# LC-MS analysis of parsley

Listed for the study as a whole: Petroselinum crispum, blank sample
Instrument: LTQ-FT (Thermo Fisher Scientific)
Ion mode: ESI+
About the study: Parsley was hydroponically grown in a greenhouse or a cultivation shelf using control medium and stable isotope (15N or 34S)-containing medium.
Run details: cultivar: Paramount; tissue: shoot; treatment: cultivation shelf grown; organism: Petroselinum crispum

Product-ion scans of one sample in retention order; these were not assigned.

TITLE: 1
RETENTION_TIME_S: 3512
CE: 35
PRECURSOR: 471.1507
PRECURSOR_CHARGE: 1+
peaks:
453.4459,100  456.3046,71  452.4768,71  430.2293,63  385.4179,34  358.3170,32
444.3680,31  416.2311,28  395.3166,25  230.2163,24  411.2523,23  233.2287,21
296.9639,21  390.3045,21  308.0150,18  368.2698,18  425.1190,18  170.8490,16
417.2480,15  413.1327,13  381.2089,13
$$$$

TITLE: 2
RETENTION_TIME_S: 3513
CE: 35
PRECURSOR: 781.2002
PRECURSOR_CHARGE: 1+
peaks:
519.2188,100  271.1746,65  533.2449,7  695.1917,6  433.2040,5  475.2164,4
$$$$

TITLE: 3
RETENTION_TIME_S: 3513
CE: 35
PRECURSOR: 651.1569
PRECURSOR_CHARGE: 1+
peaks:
271.0756,100  519.1447,60  520.1338,29  272.1644,28  565.0504,6  433.1093,4
566.1084,4  475.1516,3
$$$$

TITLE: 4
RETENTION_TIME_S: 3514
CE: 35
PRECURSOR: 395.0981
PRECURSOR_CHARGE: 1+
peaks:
146.8851,100  377.2182,16  291.1655,9  164.9479,4  230.9810,4  119.0113,3
$$$$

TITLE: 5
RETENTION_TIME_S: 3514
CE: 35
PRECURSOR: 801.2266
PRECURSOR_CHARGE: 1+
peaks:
301.0740,100  286.1737,9
$$$$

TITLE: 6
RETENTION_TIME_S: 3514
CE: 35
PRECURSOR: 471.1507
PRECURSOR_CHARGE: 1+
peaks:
452.3736,100  453.4377,85  462.1803,52  427.3437,45  378.0727,30  454.5426,21
281.0140,20  429.5163,20  335.3911,18  176.9501,18  367.3487,16  401.1410,15
297.2300,14  408.2841,14  448.1184,14  426.2024,13  267.2973,13  384.4610,13
238.1411,11  385.3008,11
$$$$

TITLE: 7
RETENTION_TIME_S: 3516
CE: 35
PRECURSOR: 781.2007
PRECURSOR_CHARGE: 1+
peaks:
519.1321,100  271.0805,64  433.1829,7  533.3106,6  475.1271,4  695.3174,4
$$$$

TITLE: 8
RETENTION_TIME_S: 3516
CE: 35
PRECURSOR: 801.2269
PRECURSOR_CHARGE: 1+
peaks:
301.0898,100  286.0971,8
$$$$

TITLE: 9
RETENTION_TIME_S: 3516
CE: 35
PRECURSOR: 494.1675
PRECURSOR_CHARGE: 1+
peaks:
330.2009,100  348.1838,37  268.2149,24  312.0911,21  186.1349,21  167.9089,14
476.3084,12  350.1841,6  475.3586,6  250.1409,4  209.0139,4  205.0165,3
156.0207,3
$$$$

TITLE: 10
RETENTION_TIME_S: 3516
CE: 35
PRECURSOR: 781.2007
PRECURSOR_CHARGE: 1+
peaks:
519.1735,100  271.0988,62  520.2186,20  272.1349,9  433.1196,6  533.3004,5
695.1749,3
$$$$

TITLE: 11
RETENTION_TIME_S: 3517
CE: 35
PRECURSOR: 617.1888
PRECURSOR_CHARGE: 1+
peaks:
599.3937,100  598.5124,37  573.2379,32  581.1521,14  555.2887,8  439.4089,8
608.5601,8  551.1735,7  556.2308,7  553.8094,6  531.5776,6  464.9448,5
605.8793,5  441.3238,5  463.0787,5  483.1631,5  523.4045,5  452.9536,5
446.4425,5  315.2381,4  176.1728,4  582.3686,4  528.2004,4  535.2874,4
584.4053,4  527.0187,4  561.7089,4  605.0386,4
$$$$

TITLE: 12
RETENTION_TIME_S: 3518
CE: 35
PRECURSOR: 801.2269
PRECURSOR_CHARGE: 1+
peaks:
301.1090,100  286.0169,9
$$$$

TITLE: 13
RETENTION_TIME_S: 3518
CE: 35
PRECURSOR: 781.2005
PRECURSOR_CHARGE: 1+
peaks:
519.2242,100  271.1023,63  433.1754,7  533.3047,6  475.1677,4  695.1723,4
762.6216,3
$$$$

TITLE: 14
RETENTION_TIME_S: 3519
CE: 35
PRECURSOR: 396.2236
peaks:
360.8349,100  343.0550,62  230.9034,56  146.9324,28  148.0017,20  378.2492,15
249.0238,14  377.3313,9  126.9359,8  292.2054,4
$$$$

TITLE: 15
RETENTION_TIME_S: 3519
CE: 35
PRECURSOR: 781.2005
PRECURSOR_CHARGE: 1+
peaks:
519.1841,100  271.1152,62  520.1842,20  272.1240,10  533.1908,7  433.0862,7
475.1353,4  695.1583,4  763.2011,3
$$$$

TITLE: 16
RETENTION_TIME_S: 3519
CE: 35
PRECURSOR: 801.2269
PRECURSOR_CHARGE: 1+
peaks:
301.0838,100  302.1169,15  286.2129,9
$$$$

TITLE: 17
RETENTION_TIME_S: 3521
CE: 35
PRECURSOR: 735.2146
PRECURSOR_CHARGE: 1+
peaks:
271.0692,100  519.1254,38  487.1962,7
$$$$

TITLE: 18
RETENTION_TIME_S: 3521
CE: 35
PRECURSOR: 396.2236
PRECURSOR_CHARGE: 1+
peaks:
361.0754,100  343.1019,65  231.0062,57  360.3904,19  147.9369,17  146.9155,17
126.9366,16  249.1459,12  378.2276,8
$$$$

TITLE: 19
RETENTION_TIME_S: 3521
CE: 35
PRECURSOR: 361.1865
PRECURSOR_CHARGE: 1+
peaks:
343.2981,100  342.3586,19  325.3825,12  315.3513,10  324.2734,9  270.9111,6
298.2465,6  229.1077,5  207.0843,5  232.1177,5  334.2343,5  293.2724,5
155.0104,5  127.0207,4  284.2790,4  297.1173,4  333.0303,3  120.0276,3
209.8315,3
$$$$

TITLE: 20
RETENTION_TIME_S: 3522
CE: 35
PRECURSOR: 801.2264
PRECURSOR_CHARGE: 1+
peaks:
301.0708,100  302.1769,15  286.1365,8
$$$$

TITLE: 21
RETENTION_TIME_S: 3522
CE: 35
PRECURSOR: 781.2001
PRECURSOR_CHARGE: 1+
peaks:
519.1611,100  271.0946,64  520.1550,29  272.1371,9  695.1149,6  433.1244,5
533.2820,5  475.2471,4  763.3108,4
$$$$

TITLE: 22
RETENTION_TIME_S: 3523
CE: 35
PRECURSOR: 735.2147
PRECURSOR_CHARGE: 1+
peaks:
271.0953,100  519.0985,35  487.2425,6
$$$$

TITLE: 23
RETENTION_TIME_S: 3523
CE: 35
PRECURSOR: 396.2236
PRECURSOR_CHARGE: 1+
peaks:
361.0574,100  231.0007,74  343.0665,71  360.4173,21  147.9287,15  249.0952,15
147.0179,14  126.9651,11  377.4612,7  378.3449,6
$$$$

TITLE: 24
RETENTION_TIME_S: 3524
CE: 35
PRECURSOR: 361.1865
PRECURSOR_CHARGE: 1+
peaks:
343.4266,100  342.8073,78  205.0724,20  223.1184,19  333.1603,15  134.8613,14
314.7999,14  265.1918,12  325.2353,10  330.3516,10  225.0600,8  198.7740,8
313.1790,7  299.3243,7  270.0583,7  187.1125,6  344.1575,6  285.2295,5
$$$$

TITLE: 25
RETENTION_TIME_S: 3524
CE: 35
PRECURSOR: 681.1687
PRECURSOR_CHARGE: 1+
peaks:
301.1839,100  549.2136,48  286.1448,8  595.1993,6  463.2873,4  663.3301,4
433.2388,3  662.4137,3  505.1797,3
$$$$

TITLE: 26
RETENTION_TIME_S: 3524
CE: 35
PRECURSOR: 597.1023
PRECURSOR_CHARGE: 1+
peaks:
433.1877,100  553.1924,63  579.4641,33  389.1839,11  578.7307,10  511.3731,7
555.9818,6  459.2880,5  561.6468,5  569.5563,5  519.8105,5  230.9259,4
492.4565,4  357.4167,4  506.2814,4  530.6014,3  307.0148,3  574.5684,3
$$$$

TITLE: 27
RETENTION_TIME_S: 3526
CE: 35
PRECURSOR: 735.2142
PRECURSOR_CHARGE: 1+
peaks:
271.0594,100  519.1171,36  487.2600,7
$$$$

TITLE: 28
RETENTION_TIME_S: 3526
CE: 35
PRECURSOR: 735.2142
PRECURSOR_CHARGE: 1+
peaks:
271.0747,100  519.1464,38  487.2543,7  272.1729,4
$$$$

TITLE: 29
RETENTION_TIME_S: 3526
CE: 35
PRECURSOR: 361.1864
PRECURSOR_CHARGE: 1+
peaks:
343.2943,100  333.0822,36  325.2428,26  291.2511,23  302.3313,23  314.8759,17
338.2076,16  305.2228,16  264.2151,15  123.0764,10  352.2921,10  288.1893,10
149.9586,9  207.2128,9  276.3242,9  341.0318,8  165.1880,7  118.0490,7
$$$$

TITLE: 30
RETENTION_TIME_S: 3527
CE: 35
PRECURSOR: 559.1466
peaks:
540.5267,100  541.4883,94  470.9342,31  431.1347,23  323.1999,22  513.3820,21
522.3901,20  223.2007,19  477.6868,19  529.0114,19  511.8607,17  550.3913,16
341.2044,15  398.2949,14  282.0027,14  376.0128,12  390.6896,12  527.5730,12
473.7797,12  439.2266,12  557.4261,12  397.0632,12  531.1168,11  395.0585,11
492.1469,11  231.0187,11  543.3259,10  434.9864,10
$$$$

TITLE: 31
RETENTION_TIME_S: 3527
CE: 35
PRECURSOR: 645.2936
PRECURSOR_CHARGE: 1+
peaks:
613.2386,100  522.2700,28  523.3078,9  492.2328,8  490.3657,4  448.2883,3
595.3214,3
$$$$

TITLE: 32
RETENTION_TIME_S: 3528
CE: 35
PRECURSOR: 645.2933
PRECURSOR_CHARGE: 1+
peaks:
613.2507,100  522.2269,29  523.3333,8  492.3349,8  490.2687,4  595.4096,3
$$$$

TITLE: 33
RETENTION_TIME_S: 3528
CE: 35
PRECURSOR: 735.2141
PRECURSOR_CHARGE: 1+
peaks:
271.0872,100  519.1106,38  487.2393,8  272.1865,5  520.1547,4
$$$$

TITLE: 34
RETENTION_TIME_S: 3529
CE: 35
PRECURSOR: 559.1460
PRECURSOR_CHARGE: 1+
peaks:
541.3914,100  540.2518,65  496.0106,27  394.3981,25  395.2024,22  327.3622,22
352.3337,21  548.8110,20  412.1455,17  430.3827,15  544.0146,15  326.7092,14
522.3064,14  477.4125,13  483.3439,12  513.3253,12  515.3222,12  488.8019,12
517.2529,11  514.5074,10  520.1031,9  409.2480,9  499.2646,9  478.3804,8
508.9732,8  550.7084,8  289.9970,8  195.1409,8
$$$$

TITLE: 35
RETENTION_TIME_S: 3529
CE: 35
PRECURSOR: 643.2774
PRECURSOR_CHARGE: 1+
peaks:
522.2897,100  611.3358,42  478.2584,5  490.2826,3
$$$$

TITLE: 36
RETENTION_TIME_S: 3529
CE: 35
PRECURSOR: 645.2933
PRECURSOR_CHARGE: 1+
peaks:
613.3222,100  614.3034,60  522.2800,22  523.3137,13  492.3063,6  448.3403,3
490.2967,3  493.3478,3
$$$$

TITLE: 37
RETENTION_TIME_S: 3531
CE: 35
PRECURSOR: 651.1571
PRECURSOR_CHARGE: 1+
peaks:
271.1117,100  519.1636,63  565.2161,7  433.2040,5  475.1428,3
$$$$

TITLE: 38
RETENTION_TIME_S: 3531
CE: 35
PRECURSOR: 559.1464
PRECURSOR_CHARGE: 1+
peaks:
541.3947,100  395.1223,49  540.2749,32  515.4323,31  230.8953,29  471.5042,28
377.1498,23  522.7388,21  548.2039,18  517.4531,17  407.2821,17  482.6862,14
527.0818,14  272.1819,14  413.0629,14  303.0854,13  495.2170,12  433.4460,12
549.5297,11  272.9677,11  550.8410,10  461.0287,10  227.0232,10  523.5918,10
467.3550,10  369.3084,9  385.3605,9  513.2497,8
$$$$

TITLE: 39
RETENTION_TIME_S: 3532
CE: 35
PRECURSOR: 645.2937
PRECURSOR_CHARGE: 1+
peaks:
613.2878,100  614.2904,36  522.3047,24  492.2938,7  523.3094,6  490.2985,4
$$$$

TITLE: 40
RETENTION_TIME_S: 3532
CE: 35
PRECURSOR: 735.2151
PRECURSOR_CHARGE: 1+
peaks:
271.0845,100  519.1157,35  272.1898,8  487.2094,7  520.1663,6
$$$$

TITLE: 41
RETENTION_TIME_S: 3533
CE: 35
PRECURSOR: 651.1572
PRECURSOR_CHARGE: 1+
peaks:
271.0999,100  519.1085,64  565.2027,8  433.0984,5  475.2413,4
$$$$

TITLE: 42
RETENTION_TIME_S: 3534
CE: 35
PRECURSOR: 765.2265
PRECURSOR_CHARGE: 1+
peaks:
301.1187,100  549.1437,66  679.1244,16  286.1770,8  463.1702,7  517.2544,6
630.4326,6  505.1707,5  258.0695,4  531.2350,4  747.2948,3
$$$$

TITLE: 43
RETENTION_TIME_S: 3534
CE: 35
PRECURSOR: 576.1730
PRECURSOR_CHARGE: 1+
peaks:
395.0667,100  558.1465,63  557.2090,51  558.7816,43  544.2446,23  516.1021,18
500.8095,11  545.1585,9  270.9514,9  547.2997,8  313.2880,8  358.9216,7
432.7457,6  397.3680,6  554.9922,6  549.4874,6  476.9705,6  556.5057,5
420.3240,5  377.2712,5  426.9118,5  277.1816,5  447.4446,5  494.5353,5
413.0820,4  482.3563,4  514.6766,4  275.2313,4
$$$$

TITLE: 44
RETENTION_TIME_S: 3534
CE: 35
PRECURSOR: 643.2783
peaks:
522.2846,100  611.2869,22  478.3725,5  520.3096,3
$$$$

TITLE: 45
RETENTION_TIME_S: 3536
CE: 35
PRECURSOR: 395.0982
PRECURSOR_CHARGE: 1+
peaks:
146.9344,100  230.9832,26  377.2213,14  126.9850,7  291.2044,6  213.0024,5
118.9981,4  273.1113,4  165.0567,4
$$$$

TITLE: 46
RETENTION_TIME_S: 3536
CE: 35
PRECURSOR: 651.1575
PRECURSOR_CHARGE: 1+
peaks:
271.0910,100  519.2215,62  433.1469,5  565.1317,5  475.1885,4
$$$$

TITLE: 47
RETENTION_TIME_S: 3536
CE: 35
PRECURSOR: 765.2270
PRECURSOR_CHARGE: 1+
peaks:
301.1017,100  549.1489,61  679.2838,9  286.1854,7  463.1786,6  517.3124,6
505.2084,5  258.1611,5  747.0573,4  630.4044,4
$$$$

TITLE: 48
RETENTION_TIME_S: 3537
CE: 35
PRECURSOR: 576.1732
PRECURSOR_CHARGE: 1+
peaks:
395.1627,100  558.5805,57  557.5845,55  544.2315,40  516.4348,23  531.4185,18
447.1706,16  394.4073,10  444.0867,9  500.2374,9  559.1970,7  460.0779,6
230.9282,6  567.6031,6  549.3942,5  227.1128,5  523.7052,5  443.4355,4
351.2618,4  489.9875,4  438.2841,4  380.4182,4  539.4213,4  333.3333,3
429.6931,3  249.9360,3  240.2034,3
$$$$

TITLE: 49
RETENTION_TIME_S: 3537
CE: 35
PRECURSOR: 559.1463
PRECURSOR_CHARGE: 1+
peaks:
542.2342,100  541.2692,52  311.1236,45  513.3426,30  484.1589,26  396.1970,24
525.1300,23  536.3785,23  538.3903,22  522.9504,19  488.8619,19  395.0799,18
255.2520,17  398.4302,17  291.2750,16  415.0964,16  257.2442,15  499.2322,15
397.1586,15  331.2258,15  508.6978,12  451.3999,12  501.2595,12  546.4780,12
477.0241,11  550.2290,10  530.9435,10  532.1998,10
$$$$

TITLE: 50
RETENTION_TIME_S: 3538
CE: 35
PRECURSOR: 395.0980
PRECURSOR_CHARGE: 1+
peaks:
146.9947,100  231.0268,28  377.3188,10  126.9645,9  376.7173,6  291.1552,5
273.0128,5  164.9878,5  213.0097,5  118.8878,4  255.0703,3
$$$$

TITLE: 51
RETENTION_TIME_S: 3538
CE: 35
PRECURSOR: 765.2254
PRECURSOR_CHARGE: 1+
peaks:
301.1056,100  549.2281,65  679.2564,13  286.2226,7  463.2029,7  517.1762,5
258.1592,5  505.2355,3
$$$$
